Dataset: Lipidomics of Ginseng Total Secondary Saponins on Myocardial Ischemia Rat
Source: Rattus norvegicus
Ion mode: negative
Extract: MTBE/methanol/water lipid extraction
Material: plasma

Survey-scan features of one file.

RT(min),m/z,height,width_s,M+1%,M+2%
16.70,983.843,2.4e3,5,-,-
16.70,826.535,1.0e3,12,-,-
16.74,970.840,8.7e3,8,76,23
16.75,997.857,5.0e3,7,60,-
16.75,842.471,1.8e3,20,-,-
16.79,886.555,1.5e3,7,-,-
16.88,851.565,1.9e3,38,-,-
16.92,718.531,3.9e3,43,-,-
16.92,601.394,3.4e3,39,-,-
16.92,930.852,1.9e3,8,-,-
16.92,790.582,1.4e3,9,-,-
16.94,931.857,2.2e3,5,-,-
16.96,791.491,2.3e3,35,-,-
16.96,678.501,1.2e3,26,-,-
16.97,742.500,2.5e3,32,-,-
16.97,858.680,2.5e3,4,-,-
16.97,855.581,1.5e3,11,-,-
16.99,956.868,6.5e3,11,50,-
16.99,1124.944,4.2e3,13,-,-
17.01,998.861,3.6e3,8,-,-
17.05,1123.941,7.2e3,13,-,-
17.06,994.884,4.4e3,9,76,-
17.06,747.567,2.0e3,28,-,-
17.06,898.580,1.6e3,11,-,-
17.08,997.858,5.1e3,10,-,-
17.08,1097.925,4.7e3,10,68,-
17.12,850.486,1.3e3,9,-,-
17.28,832.498,2.5e3,12,-,-
17.28,894.548,2.0e3,22,-,-
17.28,802.506,1.4e3,22,-,-
17.34,860.697,1.9e3,14,-,-
17.36,790.582,1.3e3,34,-,-
17.39,994.884,5.7e3,11,67,-
17.41,713.455,1.4e3,8,-,-
17.45,717.477,2.1e3,28,-,-
17.45,852.501,1.7e3,10,-,-
17.45,836.567,1.5e3,19,-,-
17.48,678.501,1.7e3,16,-,-
17.56,413.279,1.9e3,43,-,-
17.56,611.377,1.8e3,38,-,-
